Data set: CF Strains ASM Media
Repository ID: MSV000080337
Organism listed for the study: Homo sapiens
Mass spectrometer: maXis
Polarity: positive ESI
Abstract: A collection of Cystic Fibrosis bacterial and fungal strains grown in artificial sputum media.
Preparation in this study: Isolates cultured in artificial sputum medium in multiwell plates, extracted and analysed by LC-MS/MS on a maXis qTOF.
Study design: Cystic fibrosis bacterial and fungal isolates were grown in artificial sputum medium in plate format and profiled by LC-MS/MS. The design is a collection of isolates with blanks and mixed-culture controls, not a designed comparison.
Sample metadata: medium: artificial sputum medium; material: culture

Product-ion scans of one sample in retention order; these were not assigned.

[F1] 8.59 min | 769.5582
strong (>30%): 413.2668
medium (5-30%): 414.2718 379.2796 301.1370 264.2979 408.2740 574.5639 184.0735 414.3229 626.5381 592.5731 337.7425 492.2397 409.2726 487.2643 411.1630 380.2836 454.2999

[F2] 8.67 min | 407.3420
strong (>30%): 407.3419
medium (5-30%): 182.0867 224.1369 262.0598 105.0760 195.0898 195.1338 256.2453 184.1765 208.1621
weak (<5%): 202.1602 119.0829 140.9975 183.0559 191.0155 211.1094 390.2815 389.7122

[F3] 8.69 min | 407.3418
strong (>30%): 407.3410
medium (5-30%): 182.0841 195.0905
weak (<5%): 184.8570 135.1259 405.1631 405.2511 367.2423 183.1125 271.2426 268.6982 390.3876 124.0625 359.1881 396.1272 257.2806 324.1962 182.1668

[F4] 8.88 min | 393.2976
strong (>30%): 149.0235
medium (5-30%): 121.0344 135.1142 205.1985 196.0650 122.0293 375.3391 391.3736 174.9932 107.0885 391.2596 162.9956 229.0109 330.1718 112.9871 180.9666 171.0308 147.0686

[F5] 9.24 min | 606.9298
strong (>30%): 87.0438 203.1301 263.1656 604.5259 605.4105 117.0913 573.3516 381.2957 283.2633 249.0289 163.0972 229.1404 147.1120 243.2852 164.1474 319.2129 472.3899 417.2920

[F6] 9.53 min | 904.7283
strong (>30%): 242.2846 247.1707
medium (5-30%): 243.2878 162.0731 244.1324 663.4821 607.3900 575.5068 643.5304 663.4357 240.2766 70.9070 246.1543 124.0867 351.2899 796.3657 458.3120 533.3058

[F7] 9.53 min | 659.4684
strong (>30%): 495.2651 551.3268 439.2032 607.3903
medium (5-30%): 659.4713 89.0611 313.2691 496.2734 552.3301 468.3827 520.5098 507.4090 495.3286 112.0929 260.1996 365.3168 313.2974 97.0245

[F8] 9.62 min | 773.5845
strong (>30%): 773.5859
medium (5-30%): 219.1703 264.2644 663.4594 260.1632 607.3938 184.0705 163.1530 116.0460 265.0770 636.8561 707.2144 176.1113 359.0332 347.1517 289.2396 425.3599 95.0840

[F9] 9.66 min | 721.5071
strong (>30%): 184.0738
medium (5-30%): 607.3902 685.4344 551.3278 663.4556 495.2646 664.4498 496.2696 608.3955 185.0762 719.4619
weak (<5%): 552.3329 665.4439 461.2530 203.1278 367.3192 609.3869 313.2682

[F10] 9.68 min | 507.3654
strong (>30%): 507.3645
medium (5-30%): 195.0994 155.0077 314.2770 89.0611 190.0248 229.1484 465.3607 365.2408 95.0840 115.0417 257.2421 135.1188 242.2929 505.2417 121.0629 407.2660 504.2949

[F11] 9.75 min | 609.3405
strong (>30%): 609.3386
medium (5-30%): 313.2760 284.8176 607.3472 499.3385 547.4360 163.1174 237.1407 590.3694 249.2201 333.2272 171.0957 331.0897 133.1067 252.9843 369.2405 163.0768 321.1391

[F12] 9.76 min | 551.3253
strong (>30%): 551.3257 264.2702
medium (5-30%): 265.2719 282.2800 252.2676 270.2741 283.2805 549.3680
weak (<5%): 254.2886 168.0258 108.0822 227.0985 284.2542 516.2206 297.0982 181.1216 320.0357 463.3943

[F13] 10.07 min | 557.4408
strong (>30%): 557.4372
medium (5-30%): 120.0785 327.1915 239.1410 432.2452 479.5325 554.2826 224.2380 555.3109 166.1348 150.0536 243.1818 284.8178 301.2795 239.0764 271.2784 364.1628 505.1794

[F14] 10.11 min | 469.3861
strong (>30%): 469.3850
medium (5-30%): 266.2888 89.0574 350.2772 395.7312 321.3637 227.2035 437.2103 467.5391 424.3710 97.0264 99.0794 377.2903 467.2093 467.3956 429.3239 451.2665 301.1483

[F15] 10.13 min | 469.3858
strong (>30%): 469.3859
medium (5-30%): 368.3575 449.8445 226.9429 123.0790 322.3372 344.8923 369.3452 433.2994 123.1165 102.0946 311.2927 370.2918 393.2831 192.1930 369.3047 234.2233 327.1302

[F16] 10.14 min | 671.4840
strong (>30%): 671.4815
medium (5-30%): 669.3335 669.9265 335.2251 195.0892 359.2969 668.4409 121.1000 441.2972 81.0821 214.2225 378.2136 170.1635 195.1197 656.5604 100.0752 115.0737 156.1344

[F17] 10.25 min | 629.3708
strong (>30%): 629.3718
medium (5-30%): 481.4366 339.2966 226.9759 626.5292 74.0991 273.1872 515.4129 227.0538 602.1271 357.0698 201.1608 252.2641 163.1479 299.0547 319.2186 453.3635 626.4496

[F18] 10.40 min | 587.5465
strong (>30%): 587.5515
medium (5-30%): 527.3414 558.0150 313.2790 135.1004 585.4713 324.2892 585.4386 283.2550 213.1302 566.5253 430.2886 366.3132 546.3582 303.2323 443.3546 297.1637 426.3967

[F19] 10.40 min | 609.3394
strong (>30%): 609.3400
medium (5-30%): 353.1480 410.4256 427.4194 251.1257 124.0735 265.1743 347.2890 255.2376 107.8469 354.3332 607.5883 187.1260 321.2286 417.2516 421.3260 570.3737 547.2134

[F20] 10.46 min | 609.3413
strong (>30%): 609.3395
medium (5-30%): 607.4878 265.1741 299.3607 550.2585 93.0692 607.3155 213.0372 390.3205 281.2961 249.9111 305.2501 533.4987 282.2371 526.3191 456.3651 565.3427 243.1384

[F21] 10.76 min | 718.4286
strong (>30%): 669.4014 264.2703 702.4011 670.4087 703.4022 518.4924
medium (5-30%): 282.2782 252.2700 536.4980 265.2715 402.2949 575.4987 497.2834 520.5006 718.4202 184.0738 687.4100 576.5061

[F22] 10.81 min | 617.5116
strong (>30%): 617.5069 540.0068 87.0428 615.5803 477.9977 265.2743 614.5258 615.5001 305.2498 422.5178 415.9563 393.9826 113.0589 615.3293
medium (5-30%): 121.1043 145.0170 475.4100 234.0408

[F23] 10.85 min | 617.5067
strong (>30%): 540.0022 331.9544 615.5026 264.2690 615.4514 545.8553 282.2950 415.9811 319.2749 222.1499 292.9257 245.9326 477.9692 283.2662 400.2236 280.3130 559.5385 492.3664

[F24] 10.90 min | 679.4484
strong (>30%): 549.3106 605.3722 661.4308 606.3743 550.3141 495.2573 493.2462 677.4035 662.4380 607.3877 551.3308 496.2616
medium (5-30%): 663.4484 567.3206 679.4515 664.4484 265.2451 311.9263

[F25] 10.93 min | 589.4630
strong (>30%): 587.5485
medium (5-30%): 310.3131 109.0681 211.0830 283.2663 587.4373 281.3025 397.2983 505.3395 516.3560 459.3250 87.0447 408.4901 545.3461 256.2735 313.2708 382.7616 145.0911

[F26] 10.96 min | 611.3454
strong (>30%): 609.3400
medium (5-30%): 313.1860 611.3414 372.2452 251.1665 531.5123 189.1572 381.2855 255.2310 277.2182 457.2742 353.1776 301.1414 203.1278 312.1688 569.5616 269.8102 319.2114

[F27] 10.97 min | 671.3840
strong (>30%): 671.3835
medium (5-30%): 669.4653 517.1655 669.5333 667.9530 239.0764 377.2363 646.9389 669.5980 543.3882 181.0843 151.1538 209.0233 335.1643 177.1629 605.4662 93.0711 109.1015

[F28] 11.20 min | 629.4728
strong (>30%): 629.4714
medium (5-30%): 317.2107 345.2353 318.2067 313.2674 627.4660 193.9744 123.0436 267.0220 626.4536 259.1614 382.2677 444.9456 146.0985 627.2400 287.1031 547.2122 563.4669

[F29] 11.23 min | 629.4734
strong (>30%): 629.4759
medium (5-30%): 319.2181 320.2453 608.5085 452.2757 125.0205 235.2068 95.0878 626.5432 135.1198 89.0591 590.9547 86.9946 252.2794 317.2136 575.7878 624.4154 608.5772

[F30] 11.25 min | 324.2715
strong (>30%): 324.2728
medium (5-30%): 112.0232 99.0146 186.2187 210.1336 107.0514 81.0678 204.9621 128.0618 105.0697 284.1136 291.0307 158.0943 289.7029 166.9762 98.0079 150.9827 149.0350
